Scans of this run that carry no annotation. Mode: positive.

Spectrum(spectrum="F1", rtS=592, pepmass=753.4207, mz_values=[158.955, 200.949, 216.923, 226.950, 344.867, 412.876, 495.244, 551.319, 685.280, 685.435, 686.313, 686.440, 687.441, 688.451, 711.350, 712.350], intensity_values=[5, 5, 6, 20, 3, 3, 4, 5, 5, 100, 7, 65, 20, 4, 4, 4])

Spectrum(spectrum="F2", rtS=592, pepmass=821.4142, mz_values=[158.963, 163.108, 200.934, 216.928, 226.952, 228.956, 265.248, 270.964, 282.273, 318.305, 394.897, 638.614, 685.266, 685.436, 685.707, 686.289, 686.435, 687.439], intensity_values=[4, 4, 4, 13, 22, 4, 4, 3, 5, 7, 6, 6, 4, 100, 3, 4, 37, 12])

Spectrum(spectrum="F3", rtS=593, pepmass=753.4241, mz_values=[135.004, 158.972, 175.038, 216.922, 218.907, 218.926, 226.953, 227.960, 284.911, 495.242, 685.272, 685.432, 686.370, 686.438, 687.404, 687.450, 709.384, 711.390], intensity_values=[9, 10, 8, 30, 6, 8, 48, 7, 8, 7, 13, 100, 9, 40, 10, 22, 8, 7])

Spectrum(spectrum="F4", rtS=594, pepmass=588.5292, mz_values=[158.965, 200.950, 216.929, 218.925, 226.940, 247.131, 248.857, 284.997, 379.859, 585.624, 586.527, 588.527], intensity_values=[8, 6, 12, 4, 4, 4, 4, 4, 4, 6, 6, 100])

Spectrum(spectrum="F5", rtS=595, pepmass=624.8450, mz_values=[158.965, 200.950, 216.924, 218.917, 226.952, 289.940, 291.945, 311.297, 331.959, 353.962, 393.978, 477.980, 479.000, 540.004, 541.013, 558.021, 622.030, 623.033], intensity_values=[15, 11, 36, 8, 31, 7, 4, 8, 4, 6, 8, 6, 5, 14, 5, 6, 100, 22])

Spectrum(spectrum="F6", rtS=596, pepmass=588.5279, mz_values=[120.990, 134.995, 158.939, 161.019, 184.889, 200.943, 216.918, 226.950, 585.613, 586.587, 588.527], intensity_values=[2, 3, 3, 2, 4, 3, 3, 5, 3, 3, 100])

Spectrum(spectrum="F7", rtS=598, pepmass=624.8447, mz_values=[158.963, 200.955, 216.926, 218.924, 226.948, 311.293, 340.325, 340.354, 349.972, 393.978, 413.979, 455.994, 475.998, 477.989, 540.008, 558.020, 622.027, 623.029], intensity_values=[23, 8, 27, 6, 34, 10, 4, 7, 4, 4, 6, 8, 5, 9, 17, 7, 100, 19])

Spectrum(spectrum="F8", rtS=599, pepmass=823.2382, mz_values=[158.971, 200.953, 218.921, 226.954, 264.279, 285.015, 300.074, 301.061, 355.071, 356.074, 357.067, 359.027, 361.029, 374.085, 628.613, 685.448, 686.434, 823.234], intensity_values=[4, 4, 4, 18, 4, 4, 5, 9, 8, 6, 8, 5, 6, 4, 5, 10, 7, 100])

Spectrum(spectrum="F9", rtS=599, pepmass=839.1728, mz_values=[158.967, 216.921, 226.952, 285.009, 294.940, 299.060, 300.068, 301.056, 355.059, 356.069, 362.926, 363.936, 364.929, 429.027, 430.911, 472.881, 498.884, 839.181], intensity_values=[15, 4, 100, 7, 10, 7, 4, 5, 5, 8, 23, 4, 4, 3, 23, 4, 6, 59])

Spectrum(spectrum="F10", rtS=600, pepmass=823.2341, mz_values=[158.964, 200.949, 216.924, 218.923, 226.954, 239.099, 264.266, 282.275, 356.076, 357.050, 357.074, 360.027, 361.038, 646.611, 685.370, 685.431, 686.439, 823.233], intensity_values=[9, 13, 14, 9, 19, 6, 22, 8, 9, 6, 9, 11, 6, 6, 7, 13, 8, 100])

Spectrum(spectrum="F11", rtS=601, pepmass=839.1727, mz_values=[158.964, 225.047, 226.949, 227.952, 294.938, 299.061, 300.066, 301.062, 355.062, 356.070, 357.081, 359.030, 360.042, 362.926, 371.104, 430.919, 498.904, 839.175], intensity_values=[11, 5, 91, 4, 13, 8, 5, 4, 8, 8, 10, 5, 5, 35, 4, 24, 6, 100])

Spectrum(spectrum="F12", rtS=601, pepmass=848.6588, mz_values=[158.970, 216.921, 218.912, 225.038, 226.915, 226.954, 229.082, 270.978, 310.931, 312.039, 336.926, 362.942, 506.899, 644.278, 686.365, 686.599, 846.459, 848.657], intensity_values=[10, 12, 3, 7, 6, 20, 4, 3, 4, 4, 6, 4, 4, 4, 5, 4, 4, 100])

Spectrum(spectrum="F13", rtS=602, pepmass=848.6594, mz_values=[135.011, 159.955, 200.952, 216.923, 218.926, 226.897, 226.950, 243.940, 294.937, 310.924, 362.910, 380.921, 588.529, 780.212, 845.168, 846.179, 846.473, 848.657], intensity_values=[3, 3, 4, 9, 5, 3, 15, 3, 3, 4, 3, 4, 4, 4, 3, 3, 3, 100])

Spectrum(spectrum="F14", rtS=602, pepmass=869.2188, mz_values=[158.961, 200.954, 226.951, 237.084, 239.091, 270.975, 301.061, 355.063, 357.065, 359.033, 362.917, 373.096, 394.895, 430.884, 430.921, 866.660, 867.672, 869.221], intensity_values=[10, 11, 34, 10, 6, 6, 8, 15, 10, 9, 11, 6, 8, 7, 7, 6, 7, 100])

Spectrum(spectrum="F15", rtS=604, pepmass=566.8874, mz_values=[158.968, 226.953, 227.956, 228.954, 252.265, 264.265, 265.263, 282.277, 283.280, 294.938, 311.283, 564.560], intensity_values=[74, 100, 9, 5, 4, 26, 5, 9, 5, 4, 4, 3])

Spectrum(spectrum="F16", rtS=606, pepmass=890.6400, mz_values=[158.965, 216.927, 218.926, 226.922, 226.951, 270.977, 299.066, 336.907, 354.910, 362.917, 410.853, 420.894, 488.875, 553.457, 686.422, 822.647, 823.639, 824.631], intensity_values=[14, 6, 5, 11, 25, 6, 6, 5, 4, 6, 5, 4, 5, 13, 5, 100, 42, 14])

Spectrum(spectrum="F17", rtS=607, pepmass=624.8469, mz_values=[158.964, 200.953, 216.927, 218.920, 226.955, 311.300, 393.965, 415.970, 455.974, 475.994, 477.991, 540.006, 621.591, 621.892, 621.936, 622.028, 622.965, 623.033], intensity_values=[27, 20, 33, 11, 36, 9, 6, 8, 7, 8, 10, 16, 6, 7, 12, 100, 9, 22])

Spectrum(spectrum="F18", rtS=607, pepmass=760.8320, mz_values=[158.964, 162.058, 200.963, 216.923, 218.924, 226.952, 285.010, 287.167, 294.945, 352.898, 353.898, 354.891, 371.167, 420.886, 423.973, 430.066, 757.595, 758.525], intensity_values=[37, 9, 11, 52, 29, 100, 7, 7, 17, 26, 6, 21, 6, 23, 6, 6, 12, 7])

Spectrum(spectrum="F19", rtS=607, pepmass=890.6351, mz_values=[158.969, 216.918, 218.928, 226.952, 229.068, 284.908, 294.921, 336.928, 354.906, 362.889, 362.939, 506.291, 554.455, 822.649, 823.659, 824.585, 824.647, 888.170], intensity_values=[8, 21, 8, 61, 6, 6, 7, 6, 6, 6, 8, 6, 7, 100, 52, 8, 19, 6])

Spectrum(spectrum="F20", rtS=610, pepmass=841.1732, mz_values=[158.963, 162.054, 200.949, 216.925, 226.891, 226.951, 294.895, 294.940, 336.931, 362.928, 363.926, 420.981, 430.911, 431.917, 498.905, 526.238, 839.176, 841.175], intensity_values=[11, 3, 6, 5, 4, 100, 5, 13, 7, 32, 4, 3, 20, 4, 4, 3, 54, 51])

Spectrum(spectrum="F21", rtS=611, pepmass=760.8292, mz_values=[118.970, 158.966, 184.072, 200.950, 216.923, 218.923, 226.952, 241.055, 270.981, 284.910, 336.917, 352.890, 354.879, 362.925, 420.862, 420.890, 757.614], intensity_values=[6, 15, 12, 14, 50, 15, 100, 5, 6, 13, 5, 14, 5, 11, 8, 10, 5])

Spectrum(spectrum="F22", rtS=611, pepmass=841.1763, mz_values=[158.952, 158.967, 200.962, 216.918, 226.951, 227.958, 294.935, 310.933, 362.923, 430.899, 498.898, 839.060, 839.167, 841.177], intensity_values=[5, 11, 5, 3, 100, 6, 11, 3, 27, 11, 5, 4, 27, 20])

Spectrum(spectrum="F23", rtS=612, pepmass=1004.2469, mz_values=[223.062, 226.952, 285.010, 299.064, 300.050, 355.067, 356.072, 357.071, 359.027, 361.029, 362.923, 371.096, 372.096, 373.082, 374.095, 430.087, 431.085, 1004.246], intensity_values=[1, 6, 2, 3, 1, 8, 3, 4, 3, 1, 1, 2, 2, 3, 1, 1, 2, 100])

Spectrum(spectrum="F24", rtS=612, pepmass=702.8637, mz_values=[158.968, 184.044, 184.074, 200.956, 226.950, 227.956, 362.925, 634.567], intensity_values=[32, 3, 33, 4, 100, 6, 6, 3])

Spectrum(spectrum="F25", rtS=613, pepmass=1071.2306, mz_values=[433.074, 467.093, 468.096, 507.091, 508.084, 541.118, 542.118, 543.120, 544.128, 581.096, 615.147, 616.144, 617.150, 1003.248, 1004.248, 1005.244, 1006.237, 1007.217], intensity_values=[16, 17, 10, 48, 19, 100, 56, 37, 14, 15, 25, 15, 13, 36, 61, 42, 24, 11])

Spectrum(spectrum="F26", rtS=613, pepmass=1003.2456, mz_values=[223.062, 225.044, 285.008, 299.062, 301.060, 355.067, 356.069, 357.064, 359.027, 360.025, 361.026, 371.101, 372.099, 373.090, 429.087, 430.087, 431.084, 1003.245], intensity_values=[3, 2, 2, 5, 2, 11, 7, 5, 4, 2, 2, 4, 3, 2, 4, 3, 2, 100])

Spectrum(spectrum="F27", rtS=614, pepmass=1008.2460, mz_values=[1003.253, 1004.243, 1005.245, 1006.246, 1008.242], intensity_values=[6, 56, 100, 74, 19])

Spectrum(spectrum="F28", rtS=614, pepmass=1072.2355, mz_values=[226.951, 467.103, 468.100, 507.099, 508.096, 541.117, 542.122, 543.114, 581.115, 615.133, 616.138, 617.127, 1003.242, 1004.242, 1005.203, 1005.251, 1006.254, 1007.244], intensity_values=[15, 25, 12, 34, 12, 100, 54, 30, 17, 22, 11, 11, 41, 35, 29, 34, 23, 15])

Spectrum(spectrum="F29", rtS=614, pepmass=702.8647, mz_values=[135.004, 158.967, 184.048, 184.074, 200.953, 226.952, 227.956, 294.939, 362.927], intensity_values=[3, 24, 8, 31, 5, 100, 5, 4, 6])

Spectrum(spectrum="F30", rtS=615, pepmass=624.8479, mz_values=[158.968, 176.056, 200.952, 216.923, 218.917, 226.952, 340.354, 391.966, 393.970, 411.988, 455.991, 477.996, 539.965, 540.006, 541.002, 558.025, 622.036, 623.037], intensity_values=[12, 5, 8, 29, 9, 39, 7, 4, 12, 4, 5, 8, 11, 20, 6, 5, 100, 18])

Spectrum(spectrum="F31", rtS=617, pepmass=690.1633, mz_values=[167.053, 216.923, 225.042, 226.952, 227.040, 239.095, 240.097, 241.094, 356.069, 357.069, 358.067, 359.033, 360.028, 361.029, 362.025, 431.093, 432.085, 690.164], intensity_values=[6, 8, 8, 13, 6, 13, 8, 8, 7, 8, 9, 11, 10, 23, 10, 8, 9, 100])

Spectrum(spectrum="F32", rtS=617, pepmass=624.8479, mz_values=[149.021, 158.966, 200.951, 216.922, 218.928, 226.955, 311.289, 331.961, 340.359, 393.972, 413.981, 455.989, 477.993, 539.999, 558.002, 621.890, 622.031, 623.027], intensity_values=[6, 12, 12, 30, 15, 39, 11, 7, 8, 9, 5, 8, 6, 11, 7, 8, 100, 21])

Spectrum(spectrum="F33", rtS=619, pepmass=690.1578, mz_values=[167.055, 216.925, 225.041, 226.037, 226.951, 227.043, 239.091, 240.097, 241.096, 301.059, 357.065, 359.030, 360.031, 361.028, 362.029, 431.085, 432.087, 690.158], intensity_values=[9, 6, 6, 5, 12, 5, 10, 8, 8, 5, 8, 11, 9, 18, 10, 5, 7, 100])

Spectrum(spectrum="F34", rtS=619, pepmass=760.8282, mz_values=[158.964, 200.956, 216.921, 218.921, 226.952, 227.957, 284.900, 294.919, 336.914, 352.900, 354.899, 362.944, 420.885, 430.911, 689.160, 690.163, 691.147, 692.167], intensity_values=[7, 11, 36, 25, 100, 7, 7, 8, 7, 9, 8, 5, 10, 5, 15, 10, 9, 6])

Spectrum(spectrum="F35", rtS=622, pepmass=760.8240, mz_values=[158.965, 200.948, 216.925, 218.921, 226.910, 226.950, 237.081, 239.080, 270.972, 284.988, 294.940, 352.892, 353.909, 362.927, 420.879, 556.858, 690.158, 692.165], intensity_values=[9, 12, 64, 9, 9, 100, 34, 9, 7, 8, 11, 16, 6, 13, 9, 6, 9, 6])

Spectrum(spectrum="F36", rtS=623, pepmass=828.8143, mz_values=[135.004, 158.966, 200.953, 216.860, 216.925, 218.913, 226.949, 227.952, 294.939, 336.936, 349.202, 352.897, 354.897, 362.908, 420.878, 421.224, 430.896, 480.941], intensity_values=[7, 42, 23, 6, 43, 12, 100, 11, 16, 7, 7, 21, 11, 10, 19, 7, 9, 7])

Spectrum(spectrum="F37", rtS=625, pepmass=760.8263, mz_values=[158.968, 200.956, 216.924, 218.925, 226.953, 237.076, 238.078, 293.998, 294.943, 336.878, 336.931, 352.901, 362.929, 420.794, 420.875, 430.908, 488.878, 492.993], intensity_values=[38, 10, 69, 12, 100, 8, 8, 6, 6, 6, 9, 23, 11, 6, 7, 7, 7, 6])

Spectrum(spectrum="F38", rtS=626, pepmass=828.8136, mz_values=[158.966, 200.949, 216.919, 218.939, 226.952, 294.917, 294.942, 336.926, 352.859, 352.898, 354.887, 362.932, 420.890, 422.865, 487.048, 526.224, 526.268, 825.643], intensity_values=[18, 10, 23, 5, 100, 10, 6, 11, 6, 15, 8, 14, 8, 6, 6, 6, 8, 5])

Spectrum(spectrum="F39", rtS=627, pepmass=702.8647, mz_values=[158.964, 184.073, 226.952, 227.956, 294.935, 362.926, 430.910], intensity_values=[21, 21, 100, 4, 6, 10, 5])

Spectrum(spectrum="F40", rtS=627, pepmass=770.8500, mz_values=[158.965, 162.057, 226.951, 227.951, 294.930, 362.925, 430.906, 704.567, 704.617, 705.622], intensity_values=[18, 3, 100, 4, 8, 12, 8, 5, 10, 7])

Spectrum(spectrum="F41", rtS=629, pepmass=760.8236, mz_values=[158.966, 184.073, 200.953, 216.921, 218.921, 226.950, 227.941, 237.077, 239.102, 294.933, 298.029, 352.895, 354.898, 362.916, 420.857, 420.888, 430.920, 691.518], intensity_values=[52, 8, 31, 58, 19, 100, 6, 8, 6, 17, 9, 20, 10, 15, 7, 10, 6, 8])

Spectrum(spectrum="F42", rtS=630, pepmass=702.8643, mz_values=[158.965, 184.076, 226.952, 294.938, 362.926], intensity_values=[24, 25, 100, 4, 9])

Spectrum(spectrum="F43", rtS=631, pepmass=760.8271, mz_values=[102.082, 133.994, 158.962, 175.034, 200.951, 216.922, 218.923, 226.885, 226.951, 227.965, 287.982, 294.937, 336.898, 352.899, 354.884, 362.929, 420.881, 472.870], intensity_values=[5, 4, 24, 5, 18, 49, 32, 5, 100, 5, 7, 12, 6, 22, 7, 6, 6, 5])

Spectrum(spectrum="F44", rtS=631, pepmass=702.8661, mz_values=[158.966, 184.075, 226.899, 226.953, 228.958, 294.936, 362.929, 430.911], intensity_values=[26, 20, 6, 100, 3, 4, 7, 3])

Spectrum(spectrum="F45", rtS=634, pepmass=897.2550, mz_values=[158.969, 167.044, 200.952, 216.920, 225.044, 226.955, 285.009, 294.935, 299.057, 301.054, 355.070, 356.073, 359.026, 362.929, 372.109, 420.888, 831.502, 897.257], intensity_values=[6, 4, 4, 15, 6, 46, 6, 5, 9, 5, 9, 11, 7, 12, 6, 5, 4, 100])

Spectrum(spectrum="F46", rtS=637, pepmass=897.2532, mz_values=[158.968, 200.954, 216.925, 226.951, 240.085, 270.970, 352.893, 355.065, 357.073, 359.032, 362.920, 371.109, 420.870, 422.864, 430.908, 491.934, 830.500, 897.253], intensity_values=[32, 13, 30, 100, 9, 11, 17, 11, 16, 9, 10, 9, 17, 9, 15, 10, 21, 96])

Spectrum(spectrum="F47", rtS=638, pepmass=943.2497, mz_values=[158.962, 216.923, 226.951, 237.056, 239.074, 294.916, 294.942, 299.052, 300.052, 355.073, 356.070, 357.064, 359.029, 362.935, 371.103, 373.069, 430.904, 943.247], intensity_values=[11, 8, 37, 6, 4, 6, 7, 5, 5, 9, 19, 7, 6, 5, 7, 5, 6, 100])

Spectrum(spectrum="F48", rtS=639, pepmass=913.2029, mz_values=[158.964, 200.944, 216.921, 223.066, 226.952, 299.059, 300.063, 310.923, 355.068, 356.061, 357.064, 361.028, 362.931, 372.095, 373.079, 375.075, 437.173, 913.197], intensity_values=[11, 9, 5, 7, 25, 12, 7, 6, 16, 11, 12, 6, 8, 5, 5, 5, 5, 100])

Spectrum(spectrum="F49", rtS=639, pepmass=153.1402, mz_values=[111.060, 111.097, 124.064, 153.138], intensity_values=[6, 10, 5, 100])

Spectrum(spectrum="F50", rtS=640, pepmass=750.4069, mz_values=[216.927, 226.954, 693.351, 709.185, 709.381, 710.250, 710.387, 711.229, 711.379, 712.387], intensity_values=[3, 5, 3, 3, 100, 4, 49, 3, 51, 18])

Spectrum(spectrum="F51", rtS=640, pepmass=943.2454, mz_values=[158.965, 167.059, 216.927, 225.049, 226.901, 226.953, 227.953, 237.079, 239.078, 270.972, 294.941, 299.053, 355.072, 356.061, 359.036, 362.922, 372.098, 943.248], intensity_values=[21, 14, 13, 12, 8, 99, 10, 14, 9, 13, 15, 14, 8, 11, 11, 18, 12, 100])

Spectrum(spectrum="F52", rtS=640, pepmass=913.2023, mz_values=[167.059, 200.956, 223.063, 224.061, 226.912, 226.952, 285.006, 299.063, 300.053, 336.919, 352.887, 355.070, 356.068, 357.064, 371.097, 373.094, 437.868, 913.198], intensity_values=[4, 11, 8, 6, 7, 31, 6, 8, 5, 5, 5, 5, 9, 10, 5, 8, 5, 100])

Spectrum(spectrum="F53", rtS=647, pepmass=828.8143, mz_values=[158.933, 158.969, 200.952, 216.925, 218.923, 226.912, 226.951, 294.919, 352.903, 362.929, 406.949, 420.886, 422.876, 430.906, 488.859, 526.251, 527.248, 556.851], intensity_values=[8, 21, 23, 29, 14, 10, 100, 7, 20, 14, 8, 17, 8, 11, 13, 16, 8, 8])

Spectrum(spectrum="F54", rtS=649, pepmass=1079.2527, mz_values=[226.950, 356.069, 357.069, 359.031, 362.926, 371.102, 373.086, 498.894, 566.883, 1077.263, 1079.264], intensity_values=[26, 3, 5, 3, 4, 5, 3, 4, 3, 93, 100])

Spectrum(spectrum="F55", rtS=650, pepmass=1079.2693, mz_values=[226.954, 355.068, 356.066, 357.066, 1077.270, 1079.267], intensity_values=[7, 4, 4, 3, 99, 100])

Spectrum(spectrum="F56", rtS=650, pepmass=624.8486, mz_values=[134.021, 158.964, 200.950, 216.922, 218.923, 226.952, 287.949, 289.935, 393.975, 455.997, 476.055, 477.992, 478.992, 540.005, 540.991, 622.031, 622.994, 623.043], intensity_values=[4, 11, 11, 22, 12, 29, 4, 4, 6, 6, 3, 9, 3, 19, 4, 100, 5, 13])

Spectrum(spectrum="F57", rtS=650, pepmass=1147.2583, mz_values=[226.951, 467.098, 541.120, 542.120, 543.115, 544.125, 581.103, 582.123, 583.126, 615.141, 616.128, 617.142, 655.128, 1077.263, 1078.262, 1079.264, 1080.258, 1081.259], intensity_values=[25, 31, 100, 63, 42, 20, 37, 14, 12, 42, 17, 18, 15, 49, 40, 38, 30, 12])

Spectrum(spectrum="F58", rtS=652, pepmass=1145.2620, mz_values=[226.953, 467.098, 507.099, 541.118, 542.122, 543.114, 581.118, 582.108, 583.113, 615.140, 616.138, 617.137, 655.139, 657.137, 1077.261, 1078.272, 1079.263, 1080.286], intensity_values=[18, 27, 26, 100, 48, 50, 26, 21, 14, 44, 17, 20, 14, 12, 31, 40, 40, 24])

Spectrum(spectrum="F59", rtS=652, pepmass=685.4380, mz_values=[134.967, 135.009, 158.966, 167.051, 216.926, 226.921, 226.956, 275.020, 359.022, 521.188, 616.523, 619.542, 685.435], intensity_values=[8, 8, 26, 17, 15, 15, 19, 9, 12, 9, 11, 11, 100])

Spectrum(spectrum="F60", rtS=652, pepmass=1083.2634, mz_values=[226.954, 336.933, 1078.274, 1079.034, 1079.269, 1080.060, 1080.268, 1081.275, 1083.270], intensity_values=[5, 3, 15, 3, 89, 6, 100, 77, 18])

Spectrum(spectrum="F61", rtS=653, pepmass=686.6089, mz_values=[158.967, 216.925, 219.089, 226.952, 239.082, 299.052, 359.036, 361.028, 616.573, 619.527, 620.526, 684.568, 684.639, 686.604], intensity_values=[8, 5, 4, 9, 7, 5, 7, 6, 4, 11, 7, 4, 6, 100])

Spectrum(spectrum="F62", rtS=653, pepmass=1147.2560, mz_values=[226.948, 467.108, 468.103, 469.100, 508.093, 541.120, 542.118, 543.121, 544.129, 581.112, 615.144, 655.139, 1077.236, 1078.258, 1078.291, 1079.277, 1080.268, 1081.274], intensity_values=[27, 32, 16, 17, 14, 100, 40, 37, 17, 33, 23, 17, 30, 28, 28, 40, 25, 17])

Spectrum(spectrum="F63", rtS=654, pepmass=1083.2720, mz_values=[158.971, 200.954, 216.925, 226.952, 270.976, 336.936, 352.869, 362.913, 430.903, 474.937, 542.941, 1078.225, 1078.257, 1079.081, 1079.274, 1080.273, 1081.273, 1083.271], intensity_values=[8, 4, 6, 28, 6, 6, 4, 5, 5, 7, 4, 12, 12, 5, 86, 100, 78, 19])

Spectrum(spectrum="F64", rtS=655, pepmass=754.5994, mz_values=[158.968, 162.052, 200.954, 216.926, 218.926, 226.944, 619.537, 686.619, 687.613, 688.620, 689.602, 689.636, 710.390, 711.307, 711.368, 712.322, 712.377, 713.398], intensity_values=[8, 8, 12, 13, 9, 18, 10, 100, 43, 32, 20, 14, 11, 9, 11, 8, 17, 12])

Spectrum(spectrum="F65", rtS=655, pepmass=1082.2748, mz_values=[200.947, 216.922, 226.954, 270.988, 336.923, 404.901, 430.913, 472.893, 1077.181, 1077.257, 1077.982, 1078.272, 1078.961, 1079.049, 1079.274, 1080.068, 1080.271, 1082.261], intensity_values=[5, 4, 16, 4, 6, 5, 6, 5, 3, 10, 5, 57, 6, 3, 100, 4, 79, 23])

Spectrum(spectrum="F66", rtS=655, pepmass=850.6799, mz_values=[158.985, 200.955, 216.918, 226.952, 243.947, 244.970, 362.926, 430.921, 676.867, 848.642, 850.679], intensity_values=[6, 6, 6, 43, 8, 6, 11, 7, 6, 5, 100])

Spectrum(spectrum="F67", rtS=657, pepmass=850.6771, mz_values=[146.994, 158.967, 216.916, 218.922, 226.953, 255.988, 270.966, 362.923, 373.172, 415.010, 421.881, 439.831, 447.914, 768.627, 850.682], intensity_values=[6, 14, 7, 6, 22, 5, 9, 8, 5, 6, 6, 6, 7, 6, 100])

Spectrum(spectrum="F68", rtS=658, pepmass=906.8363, mz_values=[158.970, 226.953, 227.961, 228.954, 294.942, 298.020, 362.926, 363.914, 430.914, 498.886], intensity_values=[11, 100, 5, 4, 16, 4, 43, 3, 32, 6])

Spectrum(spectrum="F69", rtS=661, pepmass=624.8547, mz_values=[135.007, 158.967, 216.895, 216.926, 218.922, 226.942, 270.966, 393.966, 455.998, 475.775, 475.980, 477.983, 539.945, 540.015, 558.025, 622.026, 623.034, 623.344], intensity_values=[7, 16, 5, 16, 8, 22, 7, 5, 4, 4, 4, 10, 8, 19, 7, 100, 20, 4])

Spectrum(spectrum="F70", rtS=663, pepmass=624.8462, mz_values=[158.965, 200.951, 216.925, 218.923, 226.954, 310.932, 312.297, 340.333, 340.360, 393.961, 475.989, 477.965, 539.976, 540.011, 558.016, 622.030, 622.966, 623.030], intensity_values=[31, 16, 28, 18, 43, 9, 8, 9, 9, 17, 13, 10, 11, 29, 10, 100, 11, 29])

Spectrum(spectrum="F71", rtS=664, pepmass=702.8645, mz_values=[158.966, 184.074, 226.951, 294.942, 362.919], intensity_values=[24, 13, 100, 4, 8])

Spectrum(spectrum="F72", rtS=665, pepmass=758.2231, mz_values=[167.057, 225.043, 226.951, 239.096, 240.097, 281.047, 299.061, 300.060, 301.056, 344.973, 355.072, 356.068, 359.023, 360.026, 415.032, 417.032, 429.085, 503.104], intensity_values=[49, 31, 17, 52, 17, 15, 100, 27, 16, 11, 29, 15, 51, 21, 23, 11, 20, 11])

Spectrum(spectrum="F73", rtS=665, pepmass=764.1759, mz_values=[158.964, 167.057, 169.055, 200.952, 225.048, 226.950, 239.094, 299.064, 300.057, 301.059, 302.054, 356.069, 359.033, 360.030, 361.029, 362.030, 362.924, 764.180], intensity_values=[11, 18, 10, 10, 10, 35, 9, 31, 12, 17, 8, 8, 10, 9, 12, 7, 9, 100])

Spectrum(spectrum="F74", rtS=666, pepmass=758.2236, mz_values=[167.057, 225.045, 239.094, 240.093, 281.048, 299.059, 300.061, 301.062, 344.974, 355.065, 356.069, 359.026, 360.027, 415.034, 416.034, 429.079, 430.085, 503.105], intensity_values=[44, 37, 49, 10, 13, 100, 29, 11, 15, 26, 12, 57, 19, 22, 14, 18, 11, 12])

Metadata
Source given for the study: animalia
Mass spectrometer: maXis
Preparation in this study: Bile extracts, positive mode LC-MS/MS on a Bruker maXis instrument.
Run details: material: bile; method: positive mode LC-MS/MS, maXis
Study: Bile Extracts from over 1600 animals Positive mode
